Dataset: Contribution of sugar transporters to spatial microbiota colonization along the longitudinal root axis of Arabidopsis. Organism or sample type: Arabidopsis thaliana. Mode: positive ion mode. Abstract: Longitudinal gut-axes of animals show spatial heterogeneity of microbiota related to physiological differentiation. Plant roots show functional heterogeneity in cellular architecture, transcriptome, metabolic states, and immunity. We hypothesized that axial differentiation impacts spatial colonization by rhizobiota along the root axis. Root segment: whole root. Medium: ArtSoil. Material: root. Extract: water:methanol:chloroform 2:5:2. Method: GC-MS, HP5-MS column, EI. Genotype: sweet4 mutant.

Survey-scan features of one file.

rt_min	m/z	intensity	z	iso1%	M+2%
5.10	163.0	8.1e4	-	-	-
5.11	176.1	1.1e5	1	18	16
5.11	146.1	8.5e4	-	-	-
5.13	171.1	8.5e5	1	18	8
5.13	151.0	2.6e5	1	14	8
5.13	258.0	5.7e4	1	17	9
5.13	131.0	5.7e4	-	-	-
5.13	204.1	5.5e4	1	19	9
5.13	186.1	5.2e4	1	20	9
5.13	66.0	4.2e4	-	-	-
5.13	64.0	3.0e4	-	-	-
5.13	155.0	2.7e4	1	18	-
5.13	192.0	2.0e4	1	21	10
5.13	94.6	1.9e4	-	-	-
5.13	100.0	1.8e4	-	-	-
5.25	191.0	2.2e4	1	16	11
5.25	117.0	1.7e4	-	-	-
5.31	184.0	3.6e5	1	11	4
5.31	214.0	1.6e5	1	12	5
5.31	229.1	6.7e4	1	14	6
5.31	103.0	6.2e4	-	-	-
5.31	143.0	4.8e4	-	-	-
5.31	135.0	3.3e4	-	-	-
5.31	140.0	3.2e4	1	7	-
5.31	120.0	2.3e4	1	14	7
5.35	81.0	2.1e4	-	-	-
5.35	73.1	5.2e5	1	10	19
5.35	200.1	3.9e5	1	12	4
5.35	108.0	5.5e4	1	11	-
5.35	89.0	5.3e4	-	-	-
5.35	199.0	3.9e4	-	-	-
5.35	88.1	3.9e4	-	-	-
5.35	80.0	3.0e4	-	-	-
5.37	191.1	3.8e4	1	18	-
5.37	103.0	3.1e4	-	-	-
5.39	221.1	1.2e5	1	23	13
5.39	281.0	7.2e4	1	31	17
5.39	263.1	3.3e4	1	25	-
5.50	71.1	2.2e4	-	-	-
5.50	85.1	1.8e4	-	-	-
5.56	113.0	2.9e4	1	12	-
5.62	281.1	3.2e4	1	28	18
5.74	71.1	2.3e4	-	-	-
5.81	102.1	6.8e4	1	15	-
5.85	175.1	2.3e4	1	13	7
5.86	131.1	5.1e4	-	-	-
5.93	152.0	2.6e5	1	14	4
5.93	166.1	3.8e4	-	-	-
5.93	167.1	3.4e4	1	16	6
5.96	207.0	2.1e5	1	21	12
5.96	295.1	6.3e4	1	32	19
6.13	71.1	3.0e4	-	-	-
6.13	85.1	2.2e4	-	-	-
6.16	207.0	2.7e5	1	21	13
6.16	295.1	7.5e4	1	31	20
6.17	199.0	6.0e4	1	12	5
6.20	73.1	2.7e5	1	9	-
6.20	117.1	2.4e5	1	13	5
6.20	190.1	6.2e4	-	-	-
6.21	147.1	3.9e5	1	17	9
6.21	191.1	6.5e4	-	-	-
6.21	66.0	3.0e4	-	-	-
6.21	219.1	2.3e4	1	22	12
6.21	133.0	2.2e4	-	-	-
6.21	88.1	1.8e4	-	-	-
6.30	173.1	1.8e4	1	17	-
6.38	207.0	1.8e4	1	22	25
6.56	154.0	2.2e4	1	18	6
6.61	201.1	4.7e4	1	16	6
6.61	83.1	1.7e4	-	-	-
6.64	105.0	4.1e4	1	12	-
6.64	136.0	2.0e4	1	8	2
6.68	116.1	2.0e5	1	12	6
6.86	102.1	5.7e4	-	-	-
6.87	169.1	3.6e4	1	12	-
6.87	83.1	3.6e4	1	11	-
6.87	154.1	3.4e4	-	-	-
6.87	97.1	3.3e4	1	12	6
6.87	87.1	1.8e4	-	-	-
6.91	281.0	4.4e4	1	31	19
6.93	87.1	1.7e4	-	-	-
6.94	83.1	3.5e4	-	-	-
6.94	169.1	3.4e4	1	13	-
6.94	154.1	3.2e4	1	12	-
6.94	97.1	3.0e4	-	-	-
6.98	84.1	8.1e4	1	7	-
6.98	265.1	5.2e4	1	18	6
6.98	183.1	3.6e4	-	-	-
6.98	142.1	2.0e4	-	-	-
6.99	226.1	3.9e4	1	15	6
6.99	211.1	1.9e4	-	-	-
7.07	152.0	6.7e4	1	14	5
7.07	167.1	2.3e4	1	16	7
7.12	147.1	2.6e6	1	17	8
7.12	73.1	1.6e6	1	10	10
7.12	133.0	8.6e5	1	18	8
7.12	220.1	6.2e5	1	19	9
7.12	235.1	6.0e5	1	20	9
7.12	146.1	3.5e5	-	-	-
7.12	160.0	2.2e5	1	16	26
7.12	86.0	2.1e5	1	13	15
7.12	100.0	2.1e5	1	10	18
7.12	72.1	1.9e5	-	-	-
7.12	89.0	1.6e5	1	10	6
7.12	131.0	1.5e5	-	-	-
7.12	103.0	1.3e5	1	14	15
7.12	205.1	1.1e5	1	18	10
7.12	190.1	1.1e5	1	19	8
7.12	174.0	7.2e4	1	22	14
7.12	117.0	5.6e4	-	-	-
7.12	132.0	5.4e4	-	-	-
7.12	119.0	4.9e4	1	16	8
7.12	163.0	4.4e4	1	19	9
7.12	70.0	4.4e4	-	-	-
7.12	66.1	2.9e4	-	-	-
7.12	115.0	2.8e4	-	-	-
7.12	118.0	2.3e4	-	-	-
7.12	61.0	1.9e4	1	8	-
7.12	116.0	1.8e4	-	-	-
7.15	155.0	5.5e4	1	16	13
7.15	267.0	2.2e4	1	28	19
7.15	355.1	2.9e4	1	35	22
7.16	142.1	2.5e4	-	-	-
7.20	71.1	1.9e4	-	-	-
7.26	86.1	5.0e4	1	9	-
7.46	180.1	1.3e5	1	16	5
7.46	165.0	4.2e4	1	15	6
7.46	106.0	1.8e4	-	-	-
7.50	70.1	2.6e4	-	-	-
7.51	86.1	3.1e4	1	12	-
7.52	281.0	1.3e5	1	29	17
7.52	369.1	4.8e4	1	36	22
7.56	241.0	1.4e5	1	17	10
7.56	163.0	2.2e4	1	16	15
7.56	133.0	1.8e4	-	-	-
7.67	102.0	3.0e4	-	-	-
7.67	132.1	5.0e5	1	13	-
7.67	73.1	3.6e5	1	10	-
7.67	89.1	6.7e4	1	10	-
7.68	211.0	4.4e4	1	15	8
7.68	253.0	1.8e4	1	18	9
7.73	71.1	4.6e4	-	-	-
7.73	85.1	2.9e4	-	-	-
7.92	228.1	2.4e5	1	13	5
7.92	73.1	2.1e5	1	9	-
7.92	184.0	1.2e5	1	10	4
7.92	134.0	9.2e4	1	11	19
7.92	110.0	7.0e4	1	5	-
7.96	281.0	3.0e4	1	29	21
7.99	144.1	2.7e5	1	13	5
7.99	218.1	5.6e4	1	25	11
8.16	281.0	7.5e4	1	28	18
8.16	369.1	2.4e4	1	38	23
8.18	189.1	9.8e4	1	18	9
8.18	171.1	1.0e5	1	18	15
8.18	99.0	2.3e4	-	-	-
8.27	180.1	5.4e4	1	16	5
8.27	106.0	2.7e4	-	-	-
8.27	116.1	2.0e4	-	-	-
8.27	117.1	4.1e4	1	16	10
8.28	131.1	5.6e4	1	14	-
8.32	179.0	6.9e4	-	-	-
8.32	105.0	4.0e4	-	-	-
8.32	135.0	3.6e4	1	17	6
8.32	110.0	1.8e4	1	5	-
8.42	175.1	1.3e5	1	14	1
8.42	190.2	2.4e4	1	20	-
8.44	132.1	2.0e4	-	-	-
8.46	117.0	1.8e4	-	-	-
8.46	201.1	2.7e4	1	16	6
8.50	131.0	2.6e4	-	-	-
8.51	84.1	4.7e4	1	10	-
8.57	174.1	5.1e5	1	19	8
8.57	73.1	1.4e5	1	10	-
8.57	100.1	6.1e4	1	13	9
8.57	86.0	4.9e4	1	14	7
8.57	133.0	2.1e4	-	-	-
8.62	158.1	1.4e5	1	15	5
8.65	218.1	3.5e4	-	-	-
8.65	205.1	2.0e5	1	24	-
8.65	117.0	8.5e4	1	16	-
8.65	103.0	7.4e4	-	-	-
8.65	299.1	8.4e6	-	-	-
8.65	147.1	5.4e5	1	17	11
8.65	177.0	5.6e4	-	-	-
8.65	87.0	1.9e4	-	-	-
8.66	300.1	3.6e6	-	-	-
8.66	314.1	2.8e6	1	26	15
8.66	301.1	2.1e6	1	17	5
8.66	73.1	1.9e6	1	9	7
8.66	283.1	8.5e5	1	24	15
8.66	207.0	7.0e5	1	21	17
8.66	133.0	5.3e5	1	18	-
8.66	193.0	4.9e5	1	18	22
8.66	191.0	3.9e5	1	21	-
8.66	211.0	3.5e5	1	15	9
8.66	225.0	3.3e5	1	18	-
8.66	135.0	1.9e5	1	13	30
8.66	131.0	1.5e5	-	-	-
8.66	189.0	1.2e5	1	23	-
